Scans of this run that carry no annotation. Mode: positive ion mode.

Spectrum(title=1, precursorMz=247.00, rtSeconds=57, mass=np.array([156.9506]), I=np.array([100]))

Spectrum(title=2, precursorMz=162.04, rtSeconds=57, mass=np.array([73.0278, 85.0856, 116.0717, 126.9600]), I=np.array([94, 58, 100, 26]))

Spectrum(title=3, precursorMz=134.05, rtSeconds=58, mass=np.array([71.0696]), I=np.array([100]))

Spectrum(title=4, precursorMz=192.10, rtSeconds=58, mass=np.array([192.0753, 192.0883]), I=np.array([100, 16]))

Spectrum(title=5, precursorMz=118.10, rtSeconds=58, mass=np.array([58.0627, 58.0678, 59.0729, 72.9364]), I=np.array([87, 74, 100, 83]))

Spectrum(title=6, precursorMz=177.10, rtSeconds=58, mass=np.array([70.0643]), I=np.array([100]))

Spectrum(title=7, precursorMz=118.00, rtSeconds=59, mass=np.array([58.0646]), I=np.array([100]))

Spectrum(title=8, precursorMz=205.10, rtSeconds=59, mass=np.array([90.9748]), I=np.array([100]))

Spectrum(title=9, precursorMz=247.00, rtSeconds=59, mass=np.array([186.9138]), I=np.array([100]))

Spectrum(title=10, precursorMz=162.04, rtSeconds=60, mass=np.array([84.0787, 85.0834]), I=np.array([33, 100]))

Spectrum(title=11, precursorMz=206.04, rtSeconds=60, mass=np.array([206.1006]), I=np.array([100]))

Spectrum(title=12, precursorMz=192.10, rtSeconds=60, mass=np.array([192.0346, 192.0474, 192.0800]), I=np.array([19, 10, 100]))

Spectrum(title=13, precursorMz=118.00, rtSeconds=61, mass=np.array([118.0812]), I=np.array([100]))

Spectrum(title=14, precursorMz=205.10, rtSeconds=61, mass=np.array([83.0484]), I=np.array([100]))

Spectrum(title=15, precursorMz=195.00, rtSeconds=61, mass=np.array([195.1084]), I=np.array([100]))

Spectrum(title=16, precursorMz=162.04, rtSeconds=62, mass=np.array([84.0784, 85.0793, 85.0875]), I=np.array([100, 82, 18]))

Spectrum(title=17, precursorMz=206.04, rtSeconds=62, mass=np.array([146.9764, 206.0403]), I=np.array([100, 36]))

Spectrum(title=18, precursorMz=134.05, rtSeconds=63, mass=np.array([70.0629]), I=np.array([100]))

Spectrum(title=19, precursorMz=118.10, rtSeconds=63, mass=np.array([55.0280, 58.0642, 59.0733]), I=np.array([3, 100, 25]))

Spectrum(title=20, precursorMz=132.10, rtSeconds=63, mass=np.array([58.0637, 68.0494, 86.0503, 86.0594, 132.0961]), I=np.array([18, 100, 11, 86, 27]))

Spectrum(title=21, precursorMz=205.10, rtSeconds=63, mass=np.array([84.0801]), I=np.array([100]))

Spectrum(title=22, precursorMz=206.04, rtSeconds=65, mass=np.array([206.0598, 206.0742, 206.0942]), I=np.array([100, 15, 11]))

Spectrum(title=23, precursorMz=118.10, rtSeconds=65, mass=np.array([58.0646, 59.0725]), I=np.array([100, 25]))

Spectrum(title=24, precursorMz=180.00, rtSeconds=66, mass=np.array([61.0290]), I=np.array([100]))

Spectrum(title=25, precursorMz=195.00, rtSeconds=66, mass=np.array([58.0595, 59.0695, 118.0840, 119.0882, 120.0960]), I=np.array([9, 19, 30, 40, 100]))

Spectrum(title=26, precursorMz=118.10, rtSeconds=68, mass=np.array([58.0646, 59.0724]), I=np.array([100, 26]))

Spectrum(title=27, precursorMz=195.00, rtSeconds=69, mass=np.array([81.0343, 163.0772, 165.0715]), I=np.array([71, 100, 50]))

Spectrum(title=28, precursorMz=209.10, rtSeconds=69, mass=np.array([82.9495]), I=np.array([100]))

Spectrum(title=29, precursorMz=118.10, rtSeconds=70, mass=np.array([58.0647, 59.0721, 70.0637, 72.0798]), I=np.array([100, 25, 2, 15]))

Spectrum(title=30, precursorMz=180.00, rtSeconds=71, mass=np.array([86.9913]), I=np.array([100]))

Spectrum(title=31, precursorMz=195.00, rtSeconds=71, mass=np.array([149.0707, 177.0179]), I=np.array([100, 82]))

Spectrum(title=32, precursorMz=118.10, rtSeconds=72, mass=np.array([56.0486, 58.0643, 59.0719, 70.0636, 72.0805]), I=np.array([2, 100, 21, 4, 14]))

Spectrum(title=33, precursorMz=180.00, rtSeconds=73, mass=np.array([152.0848]), I=np.array([100]))

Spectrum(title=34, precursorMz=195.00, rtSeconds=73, mass=np.array([81.0318, 82.0524, 95.0552, 124.0867, 149.0775, 194.9970, 195.0031]), I=np.array([37, 88, 100, 74, 63, 64, 14]))

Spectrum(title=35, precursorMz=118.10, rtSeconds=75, mass=np.array([55.0564, 58.0643, 59.0726, 72.0793, 72.9360]), I=np.array([2, 100, 28, 6, 3]))

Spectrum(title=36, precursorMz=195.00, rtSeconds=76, mass=np.array([89.0591, 119.0057, 134.8930, 136.0521]), I=np.array([12, 100, 38, 15]))

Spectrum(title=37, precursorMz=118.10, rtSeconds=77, mass=np.array([58.0645, 59.0726, 72.0783, 72.9361, 100.1115]), I=np.array([100, 25, 3, 3, 2]))

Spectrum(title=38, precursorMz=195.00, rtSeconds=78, mass=np.array([119.0107, 195.0038]), I=np.array([69, 100]))

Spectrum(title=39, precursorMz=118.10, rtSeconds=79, mass=np.array([55.9318, 58.0641, 58.9526, 59.0722, 72.0796, 72.9358, 89.9391, 100.1103]), I=np.array([3, 100, 3, 26, 9, 6, 2, 9]))

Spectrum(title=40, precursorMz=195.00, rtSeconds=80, mass=np.array([67.0577, 121.0961]), I=np.array([74, 100]))

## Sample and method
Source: Mus musculus
Acquired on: ABI Sciex 5600 TripleTOF
Genotype: wild type
Treatment: PCB126
Material: serum
Sample: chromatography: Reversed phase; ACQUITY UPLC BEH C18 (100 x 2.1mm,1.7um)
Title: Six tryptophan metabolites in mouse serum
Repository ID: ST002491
